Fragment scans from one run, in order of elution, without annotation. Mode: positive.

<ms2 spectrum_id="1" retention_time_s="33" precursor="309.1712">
<mz>181.0492 225.0768 275.0936 231.0665 260.0673 276.0935 242.0536 163.0370 173.0519 129.0242 182.0518 232.0676 226.0802 151.0384</mz>
<h>100 100 100 61 23 19 19 16 16 14 14 13 12 12</h>
</ms2>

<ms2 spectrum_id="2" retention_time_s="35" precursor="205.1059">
<mz>118.0640 146.0601 144.0794 143.0726 132.0812 117.0561 115.0515 130.0636 119.0659 142.0656 170.0566 145.0851 188.0708 147.0618</mz>
<h>100 45 42 38 26 25 18 18 15 13 11 9 7 6</h>
</ms2>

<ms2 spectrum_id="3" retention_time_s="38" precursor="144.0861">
<mz>115.0534 117.0562 91.0504 89.0379 116.0571 128.0567 127.0536 103.0488 104.0457</mz>
<h>100 88 25 24 22 18 17 12 10</h>
</ms2>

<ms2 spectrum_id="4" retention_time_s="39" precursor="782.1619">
<mz>144.0795 622.0291 145.0823 161.1054 623.0297</mz>
<h>100 14 13 10 3</h>
</ms2>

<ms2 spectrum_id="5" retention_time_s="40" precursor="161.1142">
<mz>144.0792 143.0729 117.0565 115.0516 117.0676 155.0608 127.0518 145.0816 142.0638 118.0756 91.0521 116.0608 128.0490 156.0638</mz>
<h>100 63 26 25 23 15 13 11 9 9 6 6 6 5</h>
</ms2>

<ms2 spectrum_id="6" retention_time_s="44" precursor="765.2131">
<mz>463.1421 464.1457 331.0949 324.0233 695.9819 303.0446 602.0172 325.0275 185.0367 677.9552 739.9603 243.0809 365.0728 633.1320</mz>
<h>100 23 7 6 6 6 6 6 5 5 5 5 5 4</h>
</ms2>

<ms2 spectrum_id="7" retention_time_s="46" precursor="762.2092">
<mz>463.1441 464.1464 721.9584 115.0350 317.0776 331.1014 85.0280 332.1047 365.0740 303.0520 219.0208 324.0299 463.0076 622.0332</mz>
<h>100 12 12 9 9 8 8 7 7 7 7 6 6 6</h>
</ms2>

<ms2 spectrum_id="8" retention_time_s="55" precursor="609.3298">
<mz>303.0490 304.0530</mz>
<h>100 18</h>
</ms2>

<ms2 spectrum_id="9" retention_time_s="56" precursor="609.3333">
<mz>303.0503 304.0489</mz>
<h>100 12</h>
</ms2>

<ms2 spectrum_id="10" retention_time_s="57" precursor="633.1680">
<mz>331.1013 303.0512 395.0285 325.0325 332.1024 622.0315 324.0224 377.0204 419.0289 487.0828 631.0961 304.0542 219.0179 503.0461</mz>
<h>100 51 23 20 16 14 13 13 10 8 7 7 7 7</h>
</ms2>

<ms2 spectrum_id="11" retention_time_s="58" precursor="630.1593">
<mz>303.0515 331.1019 395.0273 219.0164 377.0191 325.0340 304.0551 419.0301 503.0495 324.0182 201.0065 237.0271 177.0057 396.0345</mz>
<h>100 69 27 19 18 17 16 15 13 11 10 10 9 7</h>
</ms2>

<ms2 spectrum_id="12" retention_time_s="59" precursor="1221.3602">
<mz>303.0512 304.0555 465.1047</mz>
<h>100 13 12</h>
</ms2>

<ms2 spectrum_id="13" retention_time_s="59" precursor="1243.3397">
<mz>633.1403 634.1462 303.0507 635.1520</mz>
<h>100 26 13 7</h>
</ms2>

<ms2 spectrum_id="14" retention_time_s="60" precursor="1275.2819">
<mz>519.0212 658.0048 659.0089 665.0787 520.0294 660.0126 666.0850 503.0233 303.0485 656.0120 521.0217 633.1396 518.0178 634.1464</mz>
<h>100 99 49 39 24 18 15 13 13 11 9 8 8 6</h>
</ms2>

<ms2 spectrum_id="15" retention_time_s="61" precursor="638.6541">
<mz>303.0505 622.0308 519.0225 395.0318 304.0564 602.0116 392.9893 377.0130 503.0391 391.9761 636.1504 452.9889 415.9835 374.9727</mz>
<h>100 22 21 15 13 10 8 7 7 7 6 6 6 5</h>
</ms2>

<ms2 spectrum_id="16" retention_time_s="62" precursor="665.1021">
<mz>622.0283 519.0179 623.0339 391.9765 392.9932 416.9912 452.9976 540.0154 388.9511 303.0445 431.0046 393.9938 301.0048 440.9936</mz>
<h>100 17 13 13 12 12 11 10 9 8 7 7 7 6</h>
</ms2>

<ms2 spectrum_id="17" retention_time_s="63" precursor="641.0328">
<mz>602.0244 603.0355 393.9722 518.0090 455.9894 303.0493 582.0215 542.0203 637.9633 561.9998 204.9738 621.9747 147.9570</mz>
<h>100 24 11 11 9 8 8 8 7 7 7 6 5</h>
</ms2>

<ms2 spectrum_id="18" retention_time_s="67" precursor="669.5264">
<mz>622.0313 623.0244 602.0274 582.0058 540.0057 478.0017 562.0178 621.9538 519.9953</mz>
<h>100 25 22 12 10 10 9 7 5</h>
</ms2>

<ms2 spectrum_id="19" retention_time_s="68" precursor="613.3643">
<mz>303.0523 304.0536 305.0508 221.0727 85.0254</mz>
<h>100 35 6 5 5</h>
</ms2>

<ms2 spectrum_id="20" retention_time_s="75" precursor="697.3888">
<mz>622.0237 602.0219 552.6511 132.9729</mz>
<h>100 42 38 36</h>
</ms2>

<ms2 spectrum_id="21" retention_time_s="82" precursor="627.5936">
<mz>624.0349 622.0273 625.0378 287.0543 379.0376 361.0261 477.9983 623.0152 219.0171 393.9710 542.0142 478.9995 540.0096 395.9741</mz>
<h>100 86 57 30 26 20 15 12 12 11 10 10 8 8</h>
</ms2>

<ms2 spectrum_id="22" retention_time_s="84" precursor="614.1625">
<mz>287.0543 331.1004 309.0376 308.0283 379.0330 201.0074 361.0302 203.0249 303.0456 185.0137 347.0656 317.0648 487.0440 288.0586</mz>
<h>100 72 28 19 18 13 11 10 9 9 9 9 8 8</h>
</ms2>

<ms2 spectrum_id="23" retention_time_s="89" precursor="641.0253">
<mz>602.0229 582.0330 603.0298 562.0208 622.0324 540.0023 601.9509 637.9747 206.9711 541.9871 393.9786 477.9659 518.0111 413.9706</mz>
<h>100 10 9 8 8 7 7 6 6 6 6 5 5 4</h>
</ms2>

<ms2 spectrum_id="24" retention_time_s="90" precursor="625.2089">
<mz>622.0278 623.0309 540.0053 477.9900 558.0162 393.9701 541.0095 475.9935 455.9859 413.9756</mz>
<h>100 34 16 8 5 5 5 4 4 3</h>
</ms2>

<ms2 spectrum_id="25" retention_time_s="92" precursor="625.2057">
<mz>622.0291 623.0320 540.0060 477.9901 558.0180 393.9713 475.9948 541.0104</mz>
<h>100 34 16 7 5 5 4 4</h>
</ms2>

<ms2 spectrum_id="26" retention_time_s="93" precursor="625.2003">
<mz>622.0290 623.0318 540.0075 477.9908 558.0192 541.0103 393.9713 455.9879 475.9951</mz>
<h>100 34 15 7 5 4 4 4 4</h>
</ms2>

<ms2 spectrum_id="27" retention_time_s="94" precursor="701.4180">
<mz>644.0058 622.0250 602.0190 582.0256 173.0889</mz>
<h>100 73 42 32 28</h>
</ms2>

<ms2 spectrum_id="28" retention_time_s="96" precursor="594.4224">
<mz>576.3895 577.3938 112.0747 574.3741 578.3967 255.2098 575.3780 253.1930</mz>
<h>100 34 13 8 7 5 4 3</h>
</ms2>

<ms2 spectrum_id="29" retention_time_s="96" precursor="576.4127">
<mz>112.0769 414.3389 339.2220 379.0275 234.9919 300.9979 415.3361 277.0036 337.2102 479.2779 161.1326 321.2232 278.0140 140.1108</mz>
<h>100 45 43 39 38 36 34 32 32 32 31 26 25 24</h>
</ms2>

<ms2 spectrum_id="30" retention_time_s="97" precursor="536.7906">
<mz>527.7648 528.2660 112.0748 528.7681 414.3391 415.3416 529.2701 161.1335 145.0492 124.1108</mz>
<h>100 55 20 18 17 6 6 4 3 3</h>
</ms2>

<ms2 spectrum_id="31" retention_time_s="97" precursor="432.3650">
<mz>414.3378 415.3401 112.0739 161.1326 273.2199 416.3404 412.3211 271.2032</mz>
<h>100 30 18 7 6 5 4 3</h>
</ms2>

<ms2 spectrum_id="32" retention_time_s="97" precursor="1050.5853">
<mz>1032.5348 1033.5380 1034.5397 1035.5411 1048.5253 145.0501</mz>
<h>100 51 16 4 4 3</h>
</ms2>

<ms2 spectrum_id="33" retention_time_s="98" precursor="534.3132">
<mz>527.7648 528.2665 112.0745 414.3381 528.7658 415.3374 145.0487 127.0386 161.1298 253.1926 255.2133 124.1098 526.7554 457.2104</mz>
<h>100 47 29 28 10 10 7 5 5 4 4 4 4 3</h>
</ms2>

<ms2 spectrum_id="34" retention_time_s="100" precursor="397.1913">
<mz>190.0867 351.1713 118.0635 164.0696 191.0898 352.1726 133.9693 144.0793 146.0932 117.0682 162.0919 339.2227 113.9632 151.9787</mz>
<h>100 76 22 20 13 12 10 8 7 5 4 4 4 4</h>
</ms2>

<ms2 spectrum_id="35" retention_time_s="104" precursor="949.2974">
<mz>303.0502 207.0652 304.0558 603.1063 621.1230 639.1345 507.0911 167.0361 275.0917 175.0417 321.0938 622.1315 640.1412 508.1013</mz>
<h>100 55 21 20 18 16 16 14 12 10 8 7 7 7</h>
</ms2>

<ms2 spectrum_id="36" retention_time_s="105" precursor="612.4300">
<mz>576.3868 255.2095 577.3922 435.2739 161.1326 273.2188 578.3882 595.4122 256.2144 594.3931 173.1306 147.1167 547.3610 594.3319</mz>
<h>100 51 35 26 13 11 10 10 8 8 6 6 6 6</h>
</ms2>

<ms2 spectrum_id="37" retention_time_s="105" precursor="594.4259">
<mz>576.3879 255.2104 577.3909 435.2733 161.1318 256.2142 578.3939 273.2211 436.2773 149.0951 147.1149 547.3620 159.1155</mz>
<h>100 50 37 22 10 9 7 6 6 3 3 3 3</h>
</ms2>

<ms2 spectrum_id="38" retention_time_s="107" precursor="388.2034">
<mz>191.0702 133.0639 353.1499 233.0895 121.0675 199.0829 163.0748 151.0379 179.0699 371.1614 173.0596 192.0715 112.0899 221.0893</mz>
<h>100 45 13 12 9 8 8 8 7 7 6 6 6 5</h>
</ms2>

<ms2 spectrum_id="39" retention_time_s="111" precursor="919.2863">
<mz>303.0504 177.0555 291.0880 304.0546 245.0811 167.0347 178.0546 97.0269 309.0969 145.0286 273.0762</mz>
<h>100 55 17 14 9 8 7 5 4 4 4</h>
</ms2>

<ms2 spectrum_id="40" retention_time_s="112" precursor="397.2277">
<mz>272.1288 273.1339 133.9683 115.9566 212.1020 151.9807 271.9388 337.1992 139.0393 198.0906 272.0841 126.0913 247.9359 186.0850</mz>
<h>100 19 17 9 8 7 5 5 5 5 5 5 5 4</h>
</ms2>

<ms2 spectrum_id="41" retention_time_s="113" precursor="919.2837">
<mz>303.0497 177.0544 291.0867 304.0544 167.0324 245.0798 178.0573 145.0269</mz>
<h>100 44 18 16 10 7 4 3</h>
</ms2>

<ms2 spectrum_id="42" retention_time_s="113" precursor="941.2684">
<mz>639.1871 640.2111 303.0545 177.0578 331.0986 273.0742 291.0888 641.1981 313.0832 622.0469 303.0918 811.1408 650.0846</mz>
<h>100 36 22 17 11 9 7 7 7 6 6 6 6</h>
</ms2>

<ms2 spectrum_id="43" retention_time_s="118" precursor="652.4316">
<mz>592.3828 593.3875 255.2101 574.3705 634.3918 545.3481 435.2768 575.3755 256.2121 635.3967 273.2259 594.3898 161.1317 546.3495</mz>
<h>100 34 32 26 16 16 15 13 7 6 6 6 6 5</h>
</ms2>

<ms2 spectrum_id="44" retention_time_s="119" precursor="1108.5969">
<mz>1048.5345 1049.5371 1030.5209 1090.5399 145.0489 1031.5197 472.3449 1050.5358 1001.4872 255.2130 163.0640 622.0115 273.2289 592.3904</mz>
<h>100 37 22 17 13 13 11 11 10 9 8 8 7 6</h>
</ms2>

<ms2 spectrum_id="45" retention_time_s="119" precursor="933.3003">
<mz>287.0567 207.0668 167.0334 288.0540 321.1004 303.0858 275.0981 449.1130 97.0267 289.0630 276.0903 219.0699 208.0763 339.1034</mz>
<h>100 61 17 16 13 8 7 6 6 6 6 5 5 4</h>
</ms2>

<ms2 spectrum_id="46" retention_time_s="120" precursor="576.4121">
<mz>255.2110 560.3911 558.3813 574.3727 253.1944 435.2727 161.1285 256.2142 339.2276 173.0804 271.2042 561.3912 273.2210 145.1013</mz>
<h>100 82 57 53 50 35 31 30 27 25 24 24 20 20</h>
</ms2>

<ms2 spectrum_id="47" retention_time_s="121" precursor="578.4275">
<mz>255.2112 560.3935 161.1322 435.2746 256.2159 561.3993 147.1167 576.3922 273.2228 114.0908 159.1174 124.1119 126.1274 436.2804</mz>
<h>100 50 30 22 20 16 14 14 10 9 7 7 7 6</h>
</ms2>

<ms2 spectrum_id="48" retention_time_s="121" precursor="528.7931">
<mz>416.3514 457.2087 519.7690 161.1314 255.2106 520.2667 457.7110 417.3564 145.0498 147.1167 126.1276 127.0373 97.0277 145.1021</mz>
<h>100 95 74 61 57 52 44 34 34 31 27 25 24 22</h>
</ms2>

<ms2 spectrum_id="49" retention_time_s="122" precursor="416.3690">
<mz>161.1316 273.2212 255.2112 398.3437 274.2238 256.2179 399.3470 162.1384 147.1176 159.1147 126.1262 121.1009 135.1154 148.1221</mz>
<h>100 91 61 57 29 21 20 15 13 13 12 12 10 9</h>
</ms2>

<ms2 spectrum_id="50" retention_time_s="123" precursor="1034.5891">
<mz>416.3557 177.0534 255.2069 435.2763 578.4230 398.3439 557.3117 273.2280 578.3680 398.2664 708.6963 97.0310 144.1415 623.0330</mz>
<h>100 41 38 35 35 34 29 27 24 23 21 21 21 20</h>
</ms2>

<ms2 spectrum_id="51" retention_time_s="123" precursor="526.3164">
<mz>416.3579 161.1322 255.2143 145.0501 417.3595 519.7634 97.0266 256.2134 163.0599 127.0390 457.2155 95.0462 133.0988 147.1179</mz>
<h>100 90 49 47 34 26 26 25 24 21 21 18 18 18</h>
</ms2>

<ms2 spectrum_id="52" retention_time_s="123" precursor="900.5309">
<mz>255.2096 414.3397 177.0514 287.0553 396.3259 161.1312 142.1214 622.0319 163.0613 315.0575 140.1064 397.3264 145.0487 109.0242</mz>
<h>100 81 54 52 48 44 38 32 32 27 26 25 23 23</h>
</ms2>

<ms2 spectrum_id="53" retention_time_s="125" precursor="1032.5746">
<mz>414.3386 255.2110 396.3282 1029.5129 273.2203 415.3396 1030.5118 145.0505 163.0620 1028.4926 576.3981 295.1045 256.2166 133.0501</mz>
<h>100 80 50 49 43 39 34 34 32 27 27 22 19 17</h>
</ms2>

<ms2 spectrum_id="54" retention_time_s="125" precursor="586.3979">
<mz>568.3641 136.1114 569.3681 134.0948 253.1985 570.3729 558.0187 157.1007 388.2978 133.0895 406.3042 271.2233 568.2993 559.0140</mz>
<h>100 60 46 35 22 22 14 11 9 6 6 5 5 5</h>
</ms2>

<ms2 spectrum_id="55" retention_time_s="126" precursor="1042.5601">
<mz>1024.5120 140.1048 622.0322 388.3018 406.3135 303.0433 813.5300 410.3077 1025.5110 136.1094 1026.5359 574.1012 1028.5154 146.0537</mz>
<h>100 78 56 50 47 44 43 42 40 39 36 35 34 34</h>
</ms2>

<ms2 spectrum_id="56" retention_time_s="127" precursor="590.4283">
<mz>255.2133 572.4041 140.1062 574.3785 573.4048 253.1937 588.3807 435.2727 254.2063 256.2155 138.1257 145.1009 273.2206 162.1377</mz>
<h>100 88 65 45 41 41 32 24 22 18 16 16 15 15</h>
</ms2>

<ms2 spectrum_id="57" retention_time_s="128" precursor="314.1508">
<mz>177.0539 145.0290 121.0649 117.0320 149.0600 178.0557 135.0413 91.0530 103.0537 89.0385 146.0327 122.0692 93.0707 134.0325</mz>
<h>100 99 60 27 26 17 12 10 9 9 7 6 6 5</h>
</ms2>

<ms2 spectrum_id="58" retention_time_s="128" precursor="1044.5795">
<mz>1026.5256 140.1070 255.2141 1027.5302 163.0616 136.1137 273.2224 145.0498 1030.5221 603.0843 604.0749 295.1028 127.0405 336.1431</mz>
<h>100 69 61 48 32 30 28 28 26 25 24 21 18 18</h>
</ms2>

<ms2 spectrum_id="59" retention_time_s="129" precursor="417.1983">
<mz>188.0705 294.1128 107.0486 130.0641 234.0916 146.0587 189.0729 295.1170 205.0952 248.1072 200.0716</mz>
<h>100 32 31 22 20 10 9 7 5 4 3</h>
</ms2>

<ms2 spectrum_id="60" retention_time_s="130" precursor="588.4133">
<mz>570.3781 136.1134 255.2117 571.3794 134.0963 558.0210 574.3681 161.1327 256.2178 435.2816 253.1963 140.1048 97.0263 273.2192</mz>
<h>100 61 54 38 36 21 19 17 13 13 12 11 11 10</h>
</ms2>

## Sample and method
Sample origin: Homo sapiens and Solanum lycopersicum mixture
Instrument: maXis
Study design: Benchmark dataset of defined mixtures of four extracts (NIST human serum, two human fecal samples, tomato seedling) at different ratios, run in triplicate. Three chromatographic conditions were run on a qTOF to test ordination methods.
Extract: 70/30 methanol/water, SPE Oasis HLB
Material: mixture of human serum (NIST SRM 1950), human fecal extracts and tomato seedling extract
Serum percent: 0
Project: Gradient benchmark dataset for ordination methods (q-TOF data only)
